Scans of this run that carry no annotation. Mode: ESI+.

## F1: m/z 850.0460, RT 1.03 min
227.922	27
228.902	25
404.953	24
409.201	25
431.968	29
451.952	22
480.999	16
523.938	24
543.964	21
605.925	28
617.800	32
642.944	25
654.723	21
675.971	15
676.954	17
695.975	19
751.227	21
802.028	31
807.992	100
808.069	18
809.013	39
850.038	24

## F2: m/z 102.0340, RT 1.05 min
79.015	12
88.023	100
90.993	12

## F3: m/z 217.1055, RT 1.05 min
89.060	30
153.150	42
155.078	50
166.987	46
178.981	5
181.081	36
183.095	58
201.102	48
201.977	18
217.106	100

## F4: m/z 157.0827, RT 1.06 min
93.047	50
110.075	40
111.083	53
112.002	46
112.046	40
129.987	44
134.977	57
139.077	66
139.112	37
157.081	100

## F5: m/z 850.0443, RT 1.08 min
206.994	25
211.084	40
219.072	38
245.933	38
317.932	27
326.104	32
330.893	41
351.017	48
359.998	31
451.948	26
460.973	40
463.983	48
654.891	33
655.969	25
677.968	32
733.634	32
742.913	24
791.121	25
807.997	100
809.009	26
847.937	27
850.035	55

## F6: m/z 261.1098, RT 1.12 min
190.131	29
197.119	19
198.114	46
207.133	25
209.122	33
215.135	39
217.255	10
222.214	29
225.110	21
225.152	26
225.190	30
227.164	37
238.023	28
243.126	23
243.154	32
261.108	100

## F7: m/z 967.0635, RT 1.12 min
274.969	26
359.960	30
460.696	28
460.897	32
565.966	28
675.987	28
677.875	37
677.969	34
690.762	26
692.649	26
727.064	38
771.595	37
773.009	32
789.986	26
799.744	26
806.889	30
835.951	32
885.917	47
902.025	31
922.011	100
923.004	64
924.021	35

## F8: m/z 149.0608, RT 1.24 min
91.050	11
105.033	17
130.016	26
149.061	100

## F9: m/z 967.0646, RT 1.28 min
186.987	34
192.014	17
279.125	24
321.928	35
331.975	32
433.937	31
439.033	35
452.012	16
510.758	19
519.747	29
590.865	24
606.170	24
717.916	31
790.021	34
790.981	17
797.867	21
822.891	33
886.059	33
922.004	100
923.022	50
926.755	16
928.256	25

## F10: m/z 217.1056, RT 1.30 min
126.102	37
126.994	53
154.121	50
165.092	34
173.076	38
181.084	36
183.117	31
190.137	40
193.115	46
197.010	32
199.136	69
200.091	45
201.108	61
217.107	100

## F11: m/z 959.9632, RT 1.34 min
365.123	41
470.127	26
545.970	55
601.226	42
634.830	44
659.513	45
677.001	52
722.819	37
746.413	11
762.356	20
791.971	32
802.991	33
826.825	19
860.948	49
894.910	16
900.192	45
927.990	39
929.595	39
937.108	60
948.504	19
957.979	35
959.964	100

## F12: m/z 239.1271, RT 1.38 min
86.116	7
111.112	55
114.101	67
123.038	58
129.102	62
167.108	65
175.038	61
177.051	36
203.069	40
205.025	27
209.081	17
223.113	100

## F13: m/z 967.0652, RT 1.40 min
226.080	20
249.120	11
433.937	13
474.941	18
509.083	19
545.742	18
561.991	24
574.992	22
601.831	21
611.418	20
634.023	15
638.883	26
650.188	16
657.979	24
763.882	18
767.150	16
789.997	16
803.841	15
922.006	100
923.005	26
924.039	27
927.813	14

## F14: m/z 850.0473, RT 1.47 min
228.917	26
245.933	41
245.964	28
248.927	31
317.925	31
359.938	50
429.992	38
452.950	34
471.939	36
523.024	37
546.807	29
563.961	28
594.921	23
630.889	24
676.007	38
694.005	22
715.053	48
773.910	48
786.052	29
808.014	85
809.000	100
809.992	26

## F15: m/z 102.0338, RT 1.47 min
79.017	60
88.024	90
97.029	100

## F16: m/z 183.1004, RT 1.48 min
97.970	31
99.043	26
107.082	31
113.964	27
115.980	35
123.080	21
125.959	28
130.965	29
131.987	51
141.959	37
143.996	31
144.137	12
156.138	58
158.973	28
159.970	85
160.977	33
161.968	19
162.109	16
165.112	8
177.980	52
178.971	25
183.098	100

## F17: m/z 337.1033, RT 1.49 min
141.983	19
158.996	17
173.168	24
205.057	19
223.140	24
265.088	22
293.072	16
314.150	18
331.128	25
337.107	100

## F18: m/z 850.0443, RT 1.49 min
205.037	19
225.934	21
245.933	19
248.901	18
258.958	26
299.925	17
328.994	21
348.968	24
370.132	25
376.917	28
396.861	20
411.928	17
420.971	18
442.870	24
552.008	23
564.043	16
594.131	19
644.781	18
693.979	17
808.018	22
809.042	30
850.045	100

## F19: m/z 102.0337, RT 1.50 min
79.015	45
88.022	93
97.029	100
100.029	44

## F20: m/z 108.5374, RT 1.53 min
90.948	49
97.511	52
98.514	100
98.588	13
98.725	15
99.350	15
99.391	18
107.026	53

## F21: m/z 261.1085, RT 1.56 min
99.043	34
127.111	36
129.091	25
170.123	42
179.104	52
202.002	53
203.052	40
207.103	58
236.957	33
245.064	42
251.123	53
253.887	27
261.112	100

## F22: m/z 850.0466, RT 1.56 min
155.003	26
283.142	28
357.134	30
564.988	33
577.140	26
597.931	25
647.323	25
675.984	34
676.975	26
693.162	23
694.073	23
696.988	27
706.641	24
789.986	31
807.997	100
808.589	26
808.998	29
816.085	29
818.831	25
847.162	25
847.509	32
850.036	99

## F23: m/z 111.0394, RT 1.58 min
88.023	80
99.011	98
108.018	95
111.039	100

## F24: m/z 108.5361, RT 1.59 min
87.002	58
89.507	58
90.948	29
97.512	42
98.513	100
98.559	24

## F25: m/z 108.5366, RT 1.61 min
87.005	34
90.949	33
97.517	34
98.513	100
98.586	8
100.365	24

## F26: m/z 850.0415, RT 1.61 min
196.985	27
210.945	29
236.969	19
249.899	29
297.163	30
319.937	19
359.956	25
365.997	22
471.956	19
542.909	20
608.001	21
623.088	27
628.021	35
655.954	22
675.989	19
696.054	19
729.977	20
791.993	32
807.997	100
810.005	21
847.942	27
850.049	25

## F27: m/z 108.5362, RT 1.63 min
87.002	100
91.999	11
98.013	96
100.108	25

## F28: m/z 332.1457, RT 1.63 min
105.037	21
131.150	7
133.032	22
147.121	19
149.061	100
230.121	15
248.900	13
275.098	17
305.122	22

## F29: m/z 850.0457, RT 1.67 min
216.953	47
227.934	48
236.960	34
266.929	34
287.999	48
297.924	39
369.096	33
451.944	48
523.947	89
524.034	38
559.985	34
563.943	38
595.042	33
613.917	43
675.990	36
695.980	40
728.602	40
750.829	34
808.008	100
809.020	36
809.035	39
850.034	34

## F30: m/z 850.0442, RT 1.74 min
297.931	35
299.942	33
348.003	33
354.849	45
435.065	31
451.948	29
514.746	38
550.859	44
570.981	29
625.120	33
655.954	36
674.964	31
682.495	32
734.059	36
774.695	31
778.734	37
807.998	100
808.072	32
809.015	34
810.019	32
847.955	29
850.054	29

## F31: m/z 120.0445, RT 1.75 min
77.966	78
84.956	60
102.975	100

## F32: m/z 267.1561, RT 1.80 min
115.073	33
143.103	20
166.061	35
168.966	51
169.085	34
187.115	29
208.128	14
239.005	39
249.076	28
251.035	30
267.157	100

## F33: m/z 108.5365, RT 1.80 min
87.002	100
96.008	54
98.014	95
105.018	80

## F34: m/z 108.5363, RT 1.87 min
87.004	65
88.541	21
89.505	32
89.936	23
97.514	44
98.011	43
98.512	100

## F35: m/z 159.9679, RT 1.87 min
119.025	51
125.093	35
131.977	35
132.085	27
133.064	30
137.984	33
141.086	100
141.110	23
141.960	44
143.065	28
143.084	39
144.061	37
150.068	50

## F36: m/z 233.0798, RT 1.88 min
98.107	13
111.047	10
115.127	10
141.053	8
142.980	8
151.078	12
155.067	9
163.001	9
164.926	11
172.131	8
173.079	10
173.969	10
193.001	12
197.110	9
199.103	9
213.918	9
215.200	10
217.105	13
217.154	12
218.114	11
222.107	13
233.080	100

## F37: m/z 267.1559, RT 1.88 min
137.066	32
139.007	10
153.125	39
183.009	36
191.109	36
209.079	42
219.950	37
225.023	25
233.105	28
235.973	18
244.884	45
249.180	45
251.857	36
267.155	100

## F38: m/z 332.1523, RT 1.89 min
132.041	17
149.059	100
149.139	28
150.066	26
151.066	10
174.949	18
217.070	18
274.186	9
317.262	15
330.232	24

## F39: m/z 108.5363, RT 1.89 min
98.514	100

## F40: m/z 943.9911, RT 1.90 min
205.080	9
346.807	7
422.003	6
486.917	13
501.153	8
530.915	10
602.017	14
683.347	10
697.424	7
747.245	6
759.615	10
786.075	9
798.188	10
808.986	8
820.596	9
821.735	5
831.939	7
842.984	7
926.271	7
940.989	7
942.313	14
943.988	100

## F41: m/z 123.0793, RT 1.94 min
86.989	51
88.026	94
91.029	100
91.084	13
97.028	80
100.031	89
101.097	15
102.033	69
120.969	64
123.080	40

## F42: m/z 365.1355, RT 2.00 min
97.100	37
99.943	39
115.074	32
145.058	44
166.988	29
168.040	27
185.083	40
201.080	6
203.052	27
223.027	17
236.214	13
237.110	46
257.017	39
293.174	44
306.255	42
323.182	31
328.259	22
349.047	39
363.219	40
365.136	100

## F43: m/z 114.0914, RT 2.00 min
103.551	12
114.092	100

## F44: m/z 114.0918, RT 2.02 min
79.052	16
114.092	100

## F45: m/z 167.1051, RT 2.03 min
84.960	100
97.991	46
107.088	25
115.973	59
125.992	59
128.043	29
137.059	79
137.980	48
149.025	68
151.098	66
154.988	38
162.008	34
167.108	90

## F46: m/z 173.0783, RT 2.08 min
85.083	49
111.083	16
113.093	39
127.075	41
131.998	35
137.091	39
153.069	57
155.102	40
156.131	27
157.121	27
160.020	43
169.947	47
173.075	100

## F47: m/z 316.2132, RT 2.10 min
105.031	21
143.067	38
149.058	100
150.066	34
169.000	28
212.919	34
216.119	40
217.208	36
217.870	20
248.183	33
251.098	34
257.243	33
271.077	31
281.138	25
283.159	30
316.211	82

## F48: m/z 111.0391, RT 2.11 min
87.005	100
99.011	88
103.039	77
105.010	72
108.020	53
108.051	78

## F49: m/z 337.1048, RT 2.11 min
137.066	24
223.098	29
251.132	35
297.009	35
297.133	37
303.115	48
335.221	27
337.104	100

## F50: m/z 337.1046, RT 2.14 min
151.063	61
173.061	86
175.038	100
212.050	82
222.997	100
225.053	79
283.132	59
291.013	62
291.081	82
335.261	41

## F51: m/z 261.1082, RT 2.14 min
109.066	35
143.108	32
155.109	50
155.186	8
162.099	33
163.067	35
165.092	38
167.072	43
179.868	4
181.054	38
205.062	43
208.140	46
209.982	33
218.135	38
225.118	45
227.014	44
261.111	100

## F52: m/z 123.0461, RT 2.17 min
79.019	100
88.022	78
97.027	94
110.984	13
120.042	54
123.047	62

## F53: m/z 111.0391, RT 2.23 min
87.004	91
87.891	32
88.023	95
92.056	18
96.010	72
99.011	87
99.957	24
105.016	100

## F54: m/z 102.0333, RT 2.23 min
87.898	27
88.022	100
91.029	46
91.099	9
97.031	39
97.082	8

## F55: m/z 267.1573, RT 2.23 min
99.041	12
133.087	30
133.113	20
137.098	24
147.071	22
149.057	23
159.028	24
161.139	32
166.128	15
175.101	32
185.118	28
197.052	21
214.107	20
215.098	32
228.932	15
249.067	14
249.114	18
251.819	9
267.161	100

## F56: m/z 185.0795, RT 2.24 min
95.060	60
109.062	52
111.081	71
125.066	92
128.058	38
141.091	54
143.999	100
145.021	72
153.017	37
153.054	16
154.062	71
161.969	57
164.120	74
167.111	79
167.947	84
169.124	63
170.061	72
181.924	56

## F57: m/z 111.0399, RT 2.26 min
87.006	100
93.072	71
99.011	63
99.102	22

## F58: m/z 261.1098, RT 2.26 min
97.067	27
100.037	36
120.079	28
134.066	46
134.105	28
137.101	37
146.058	35
150.136	29
168.112	28
199.103	23
207.132	33
209.151	31
219.016	24
225.149	55
227.170	30
242.095	31
243.129	33
243.151	39
245.151	23
246.164	50
261.107	100

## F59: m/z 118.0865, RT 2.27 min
89.069	28
118.087	100

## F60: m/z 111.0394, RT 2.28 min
87.006	46
88.025	68
91.027	49
96.016	51
99.013	100
100.122	20
109.038	60

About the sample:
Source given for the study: Homo sapiens
Acquired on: maXis
Study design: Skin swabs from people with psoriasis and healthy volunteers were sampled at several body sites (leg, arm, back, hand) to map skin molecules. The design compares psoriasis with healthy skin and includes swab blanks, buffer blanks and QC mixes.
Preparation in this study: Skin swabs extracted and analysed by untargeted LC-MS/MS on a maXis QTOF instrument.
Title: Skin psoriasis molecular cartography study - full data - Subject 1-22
